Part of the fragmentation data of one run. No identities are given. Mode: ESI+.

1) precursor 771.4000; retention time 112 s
>15%: 187.1080; 216.0983; 261.1563; 269.1249; 287.1355; 301.1511; 400.2196; 455.1876; 471.2566; 471.2932; 472.2958; 540.2776; 551.2473; 568.2735 | <15%: 157.1339; 185.1286; 198.0876; 259.1409; 268.0933; 284.1245; 299.1721; 325.1876; 358.1729; 372.2252; 437.1781; 438.1610; 453.2470; 550.2632

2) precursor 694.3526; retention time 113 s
>15%: 432.2570; 694.3527 | <15%: 142.0560; 158.0925; 167.9394; 187.1083; 415.2297; 431.1886; 433.2596; 674.0925

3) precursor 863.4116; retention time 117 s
>15%: 201.1238; 216.0981; 230.0773; 299.0991; 330.1408; 358.1359; 398.2044; 410.1309; 412.1835; 427.1573; 428.1410; 445.1682; 479.1530; 496.1795; 497.1630; 513.2308; 514.1900; 515.1724; 532.2004; 582.2525; 592.2376; 600.2621; 609.2628; 610.2473; 617.2902; 627.2742; 628.2560; 645.2856

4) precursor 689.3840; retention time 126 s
>15%: 254.1502; 326.1466; 394.2086; 411.2365; 439.2307; 524.3202; 552.3146 | <15%: 187.1443; 215.1396; 228.1347; 233.1503; 243.1091; 271.1772; 299.1720; 325.1872; 328.1988; 382.2090; 421.2203; 429.2473; 440.2341; 457.2408; 507.2925; 534.3029; 542.3312; 553.3177; 570.3246; 671.3719; 689.3844

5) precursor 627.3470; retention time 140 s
>15%: 200.1396; 215.1394; 228.1346; 299.1718; 312.1559; 329.1825; 413.2151 | <15%: 136.0759; 183.1129; 186.0876; 211.1081; 212.1032; 216.1431; 229.1387; 271.1770; 280.1301; 281.1611; 282.1457; 295.1290; 300.1755; 309.1561; 311.1717; 327.1667; 351.1672; 368.1934; 379.1619; 385.2195; 396.1882

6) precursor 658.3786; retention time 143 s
>15%: 217.1186; 228.1348; 311.1717; 329.1824; 344.1823; 424.2561 | <15%: 110.0713; 129.1022; 159.0917; 169.1336; 183.1492; 187.1438; 211.1442; 215.1391; 268.1541; 285.1564; 293.1609; 294.1453; 298.1557; 301.1878; 312.1745; 313.2946; 339.1667; 362.1380; 378.2509; 396.2614; 406.2461; 414.2712

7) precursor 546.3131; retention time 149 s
>15%: 213.0873; 229.1186; 231.0979; 313.1075; 326.1715; 328.1872; 331.1182; 344.1821 | <15%: 185.1651; 195.0768; 199.1808; 201.1236; 203.1393; 213.1599; 215.1394; 219.1341; 227.1758; 243.1092; 273.1348; 280.1661; 295.0969; 308.1609; 314.1107; 327.1744; 332.1217; 336.1236; 342.1777; 429.2718

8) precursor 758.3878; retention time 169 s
>15%: 230.1139; 246.0910; 285.1562; 359.1753; 413.1860; 430.2126 | <15%: 133.0610; 170.0927; 185.1287; 213.0871; 217.1370; 218.0961; 299.1717; 300.1386; 316.1695; 329.1824; 331.1804; 340.1984; 342.1488; 360.1788; 413.2220; 416.1961; 431.2155; 436.2559; 453.2828; 484.2596; 512.2546; 529.2808

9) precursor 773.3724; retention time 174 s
>15%: 136.0759; 235.1445; 249.1600; 251.1030; 263.1395; 277.1553; 279.0981; 378.1665; 392.1821; 442.1615; 513.2346 | <15%: 185.1653; 213.1600; 215.1391; 233.1499; 303.2072; 331.2029; 378.2035; 379.1695; 446.2295; 491.2512; 493.2306; 496.2080; 509.2391; 527.2499; 541.2292; 555.2455; 609.2940

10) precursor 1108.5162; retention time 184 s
>15%: 182.0812; 186.1240; 187.0715; 214.1189; 229.1184; 243.1341; 271.1398; 286.1399; 300.1555; 342.2027; 350.1351; 383.1570; 400.1831; 429.1980; 496.2406; 512.1982; 513.2664; 528.2671; 607.2729; 625.2820; 642.3099; 724.3521 | <15%: 211.1080; 343.1611; 485.2710; 614.3143; 624.2976; 741.3781

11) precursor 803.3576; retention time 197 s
>15%: 159.0920; 187.1080; 302.1352; 389.1462; 398.1718; 415.1982 | <15%: 130.0652; 160.0953; 185.0925; 187.0870; 188.1115; 203.0665; 213.0872; 272.1761; 300.1711; 302.1144; 371.1357; 380.1611; 390.1494; 416.2011; 456.2246; 474.2348; 484.2202; 502.2308; 504.1732; 589.2623; 599.2462; 617.2576

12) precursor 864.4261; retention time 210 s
>15%: 228.1347; 233.1288; 261.1238; 263.1393; 375.1669 | <15%: 116.0708; 136.0759; 183.1129; 212.1034; 278.1500; 280.1296; 325.1873; 343.1299; 346.1768; 347.1717; 359.1725; 360.1564; 376.1701; 377.1824; 460.2564; 488.2509; 489.2101; 540.2444; 557.2723; 568.2410; 585.2673; 602.2940; 637.2993

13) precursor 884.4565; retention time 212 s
>15%: 527.1936; 555.1886; 577.2460; 612.2823; 613.2849; 640.2773; 641.2802; 679.3609; 725.3667; 726.3705; 753.3624 | <15%: 528.1965; 556.1912; 567.2585; 584.2882; 594.2719; 595.2558; 596.2877; 640.3300; 643.3778; 662.3340; 668.2727; 681.3786; 690.3318; 707.3535; 708.3425; 754.3658; 838.4462

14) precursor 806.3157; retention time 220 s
>15%: 182.0840; 201.0660; 207.0918; 224.1186; 225.0660; 235.0872; 247.1444; 424.1290; 435.1457; 436.1486; 437.1616; 441.1560; 452.1721; 454.1874; 470.1831; 498.1780; 499.1813; 512.1938; 532.1986; 549.2254; 567.2361 | <15%: 159.0919; 195.0918; 307.1327; 349.1662; 407.1505; 480.1687; 698.3086

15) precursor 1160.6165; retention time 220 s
>15%: 159.1131; 187.1081; 242.1505; 243.1091; 286.1401; 339.1669; 341.1462; 356.1934; 359.1570; 399.2243; 409.2077; 426.2353; 427.2191; 437.2038; 440.2157; 441.2837; 444.2461; 454.2302; 469.2778; 472.2410; 558.2899; 567.3146; 585.3242; 792.3893; 810.3990; 827.4259; 923.4834; 940.5106

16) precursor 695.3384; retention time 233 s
>15%: 217.1339; 223.1080; 235.1081; 245.1288; 263.1030; 320.1609 | <15%: 120.0808; 218.1376; 246.1325; 321.1645

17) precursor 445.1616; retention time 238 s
>15%: 120.0808; 304.1077; 445.1628 | <15%: 179.0109; 197.0790; 224.1664; 267.1602; 313.1611; 343.0756; 364.1289; 398.2083

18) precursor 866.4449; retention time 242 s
>15%: 425.1978; 481.1876; 566.2774; 577.2448; 594.2718; 622.2667 | <15%: 396.1711; 426.2019; 437.1953; 453.1920; 463.1768; 464.1608; 482.1906; 521.2550; 538.2803; 549.2499; 550.2871; 565.2449; 567.2834; 578.2484; 595.2764; 605.2402; 623.2700; 662.3330; 679.3611; 680.3599; 707.3563; 708.3581

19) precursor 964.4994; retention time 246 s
>15%: 133.0609; 215.1394; 227.1758; 235.1080; 243.1343; 246.1452; 263.1031; 344.1979; 346.1403; 356.2185; 364.1508; 459.2246; 477.2352; 572.3091; 588.2673; 590.3191; 701.3515; 719.3617 | <15%: 120.0809; 199.1807; 328.2234; 358.1614; 432.2125; 460.2294; 471.2454; 554.2827; 570.2571; 606.2782

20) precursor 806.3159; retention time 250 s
>15%: 145.0762; 244.1084; 247.1444; 257.1287; 277.1340; 280.1085; 297.1351; 392.1723; 407.1508; 410.1829; 426.1929; 442.1880; 452.1722; 454.1879; 470.1830; 498.1779; 499.1813 | <15%: 185.0712; 269.0924; 282.1241; 286.1185; 288.1022; 359.1508; 424.1772; 435.1455; 443.1879; 480.1678; 481.1495

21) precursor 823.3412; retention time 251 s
>15%: 145.0762; 277.1341; 410.1830; 442.1885; 452.1723; 470.1830; 498.1780; 499.1807 | <15%: 247.1445; 257.1291; 266.1298; 280.1086; 282.1238; 286.1195; 288.1021; 297.1354; 314.1500; 359.1502; 392.1711; 407.1509; 426.1935; 435.1466; 454.1879; 480.1669; 481.1490; 554.2402; 567.2375; 698.3110

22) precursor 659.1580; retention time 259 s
>15%: 305.1063; 329.0452; 347.0554; 480.1330; 559.1766; 561.2216 | <15%: 141.1021; 169.0863; 288.1336; 293.0123; 317.1096; 399.1469; 441.0974; 447.1240; 468.3775; 473.6997; 515.1879; 551.5887; 560.1807; 561.1798; 562.2263; 577.1879; 601.7202; 629.3242

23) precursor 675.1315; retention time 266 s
>15%: 303.0681; 321.0789; 329.0223; 345.0171; 419.0696; 557.1372; 575.1484; 576.1516 | <15%: 165.0001; 257.0627; 261.0581; 277.0884; 304.0712; 305.0476; 323.0579; 327.0065; 346.0206; 347.0326; 363.0275; 368.0331; 370.0508; 435.0992; 437.0796; 463.0952; 469.1045; 513.1473; 531.1580; 558.1404

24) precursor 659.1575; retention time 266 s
>15%: 120.0810; 559.1762; 561.2215 | <15%: 163.0369; 214.9591; 288.1339; 305.1061; 307.2576; 329.0445; 347.0552; 399.1490; 461.2039; 480.1342; 515.1834; 560.1810; 562.2251; 576.3510

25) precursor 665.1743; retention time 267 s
>15%: 157.0603; 413.1936; 435.1750; 561.2219; 583.2036; 584.2057; 665.1774 | <15%: 131.0445; 155.0445; 175.0341; 199.1810; 227.1028; 229.0453; 243.1354; 273.1463; 288.1335; 310.1145; 311.1218; 317.0515; 317.1371; 318.0588; 339.1184; 391.0800; 414.1978; 427.1244; 428.1326; 562.2250; 565.1930

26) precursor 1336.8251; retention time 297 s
>15%: 294.1815; 407.2664; 520.3509; 805.5192 | <15%: 108.9036; 230.0067; 243.0254; 254.1510; 263.1379; 270.1817; 277.1551; 311.2061; 338.1876; 367.2307; 379.2711; 405.2495; 419.2318; 433.2451; 473.4733; 492.3546; 504.3194; 532.3148; 577.3723; 597.3751; 676.4411; 806.5222; 945.9703; 1205.2335

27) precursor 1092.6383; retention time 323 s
>15%: 134.0966; 245.1289; 263.1394; 356.2187; 358.2131; 376.2236; 404.2186; 461.3126; 489.3077; 600.3403; 618.3504; 731.4348; 732.4380 | <15%: 199.1806; 227.1756; 243.1342; 374.1742; 377.2272; 406.2165; 469.3027; 487.2582; 572.3452; 590.3555; 619.3535; 703.4402; 713.4243; 786.4749; 862.4761

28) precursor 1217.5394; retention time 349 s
>15%: 1217.5431 | <15%: 112.8512; 217.1069; 321.9662; 361.6617; 389.3702; 1001.4385; 1051.6271; 1061.4197

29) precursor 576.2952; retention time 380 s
>15%: 517.2677; 535.2781; 536.2813 | <15%: 518.2721; 553.2759

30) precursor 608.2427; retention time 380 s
>15%: 567.2159; 585.2267; 586.2297; 608.2426 | <15%: 493.1790; 511.1891; 549.2050; 550.2081; 568.2194; 590.2318

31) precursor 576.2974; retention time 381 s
>15%: 517.2678; 535.2783; 536.2815 | <15%: 518.2722; 553.2763

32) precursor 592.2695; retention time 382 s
>15%: 551.2430; 569.2544; 570.2568; 587.2656 | <15%: 101.0598; 107.8688; 109.0649; 109.1015; 111.0805; 113.0596; 115.0755; 123.0806; 125.0602; 127.0750; 133.0866; 169.0861; 268.7357; 463.2260; 495.2167; 512.5537; 513.2300; 533.2363; 536.0286; 552.2486; 557.2608; 574.2569; 588.2667; 592.2726

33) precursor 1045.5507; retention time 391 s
>15%: 515.2524; 516.2559; 517.2667; 533.2628; 534.2661; 535.2782; 536.2816 | <15%: 390.2410; 391.2437; 489.2734; 490.2760; 497.2418; 498.2465; 518.2692

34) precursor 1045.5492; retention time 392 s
>15%: 515.2523; 516.2557; 517.2665; 533.2629; 534.2662; 535.2783; 536.2817 | <15%: 390.2411; 391.2435; 489.2736; 490.2762; 497.2430

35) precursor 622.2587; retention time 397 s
>15%: 581.2317; 599.2424; 600.2456; 622.2586 | <15%: 422.1416; 507.1952; 525.2050; 543.2150; 563.2211; 564.2227; 582.2344; 598.2461; 604.2467

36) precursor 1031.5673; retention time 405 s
>15%: 501.2733; 519.2835; 520.2866; 535.2786 | <15%: 502.2775; 515.2521; 516.2551; 517.2678; 521.2905; 533.2626; 534.2656; 536.2826

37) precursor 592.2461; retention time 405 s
>15%: 551.2208; 569.2314; 570.2343 | <15%: 123.0806; 533.2101; 534.2119; 550.2970; 552.2238; 574.2368; 592.2476

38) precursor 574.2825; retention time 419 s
>15%: 160.0428; 178.0535; 258.0200; 312.2536; 344.2260; 489.2731; 515.2523; 533.2631; 533.3000; 534.2659 | <15%: 109.1013; 115.0213; 122.0271; 123.0417; 123.0807; 132.0479; 161.0269; 212.0145; 299.2581; 313.2570; 350.0674; 390.2407; 487.2564; 490.2764; 497.2436; 515.2867; 516.2559; 551.2606

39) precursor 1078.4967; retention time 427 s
>15%: 528.1926; 566.2074; 567.2130; 1060.4872; 1078.4973 | <15%: 332.2877; 408.1269; 458.7390; 492.1722; 493.1802; 510.1812; 511.1898; 529.1992; 540.3795; 542.1717; 546.1827; 548.1967; 549.2054; 551.2102; 552.2139; 568.2218; 585.2246; 708.2915; 1004.4559; 1022.4760; 1023.4765; 1059.4840; 1061.4900

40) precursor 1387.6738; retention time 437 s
>15%: 551.5041; 1387.6748 | <15%: 107.8528; 111.0437; 113.9686; 171.1381; 217.1075; 218.1111; 391.7415; 565.5180; 775.6876; 865.6561; 900.5580; 1061.4226; 1232.6324; 1238.5665

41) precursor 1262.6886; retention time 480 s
>15%: 893.4361; 1262.6875 | <15%: 139.1121; 214.1443; 215.1480; 220.0205; 372.2648; 392.2417; 460.3676; 521.2222; 548.3569; 649.3089; 677.3371; 722.4834; 737.3203; 738.3265; 751.3355; 833.4644; 894.4382; 907.4584; 1032.5709; 1046.5863; 1047.5963; 1049.5515; 1050.5583; 1100.6371; 1146.3795; 1195.4507

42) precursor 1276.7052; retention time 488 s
>15%: 751.3371; 907.4529; 1276.7037 | <15%: 116.8957; 159.1587; 185.9160; 214.1443; 305.0847; 313.1732; 362.4481; 521.2241; 548.3563; 595.2223; 677.3382; 722.4819; 752.3419; 775.8543; 787.4622; 833.4537; 892.6878; 908.4573; 1046.5878; 1047.5923; 1060.6028; 1063.5706; 1064.5706; 1114.6509; 1213.9877

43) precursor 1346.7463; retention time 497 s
>15%: 977.4932; 1346.7449 | <15%: 105.9521; 155.9394; 205.1668; 214.1446; 279.2101; 313.1562; 313.1708; 313.1859; 313.2014; 532.6367; 560.8779; 722.4829; 821.3808; 826.4646; 938.3991; 1116.6282; 1130.6453; 1133.6074; 1312.9493

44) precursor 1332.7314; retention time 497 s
>15%: 963.4771; 1332.7306 | <15%: 139.0423; 156.1373; 173.0374; 214.1441; 232.8291; 349.0491; 367.9790; 373.7921; 529.3217; 531.2610; 548.3608; 588.1842; 668.9203; 747.3819; 757.5533; 802.4170; 807.3643; 1030.0298; 1116.6288; 1119.5967

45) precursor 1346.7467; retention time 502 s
>15%: 977.4955; 1346.7468 | <15%: 105.1255; 129.0802; 195.1697; 226.1899; 232.1554; 276.3063; 329.0720; 347.0810; 351.2581; 500.1226; 548.3562; 581.1725; 583.3824; 661.8024; 722.4839; 761.3922; 821.3789; 1116.6274; 1124.5780; 1130.6487; 1133.6094; 1134.6133; 1313.0571

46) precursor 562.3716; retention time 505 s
>15%: 250.1417; 406.2569; 562.3720 | <15%: 101.0599; 113.0597; 123.0420; 123.0806; 251.1447; 255.1208; 335.2197; 336.2235; 407.2600; 503.4066

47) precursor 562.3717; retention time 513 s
>15%: 406.2570; 562.3722 | <15%: 101.0600; 109.1013; 113.0598; 123.0415; 123.0806; 250.1417; 251.1460; 335.2197; 336.2231; 349.2351; 392.2409; 407.2606; 505.3508

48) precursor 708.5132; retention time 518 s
>15%: 495.2666; 551.3290; 552.3326; 607.3919; 608.3950; 663.4551 | <15%: 439.2037; 496.2695; 664.4580

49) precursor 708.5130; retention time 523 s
>15%: 495.2663; 551.3287; 552.3321; 607.3916; 608.3950; 663.4541 | <15%: 439.2040; 496.2698; 664.4576

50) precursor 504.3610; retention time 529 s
>15%: 347.1776; 403.2403 | <15%: 113.0596; 123.0805; 169.0859; 291.1148; 313.3394; 313.3544; 313.3705; 313.3873; 348.1804; 388.2031; 404.2433; 459.3023; 460.3074

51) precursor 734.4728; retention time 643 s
>15%: 734.4715 | <15%: 123.0418; 124.9375; 158.9643; 167.9800; 185.9905; 191.0291; 216.9229; 226.9516; 240.9672; 299.1960; 301.2119; 327.0051; 355.2854; 413.2068; 414.2108; 415.2223; 416.2263; 435.1890; 437.2057; 456.2491; 478.2313; 479.2346; 480.2468; 592.5403; 593.5433; 691.4299; 692.4349

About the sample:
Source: Lysobacter sp. YR284
Instrument: Q Exactive
Study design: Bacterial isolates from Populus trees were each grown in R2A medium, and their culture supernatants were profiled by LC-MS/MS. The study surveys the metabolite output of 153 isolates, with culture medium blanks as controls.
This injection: medium: R2A; extract: methanol-water (1:1); material: culture supernatant; strain: Lysobacter sp. YR284; method: C18 reverse phase, positive mode, Q Exactive
Title: Populus trees 153 microbial isolates
Tags: Populus tree, Plant-microbiome
Accession: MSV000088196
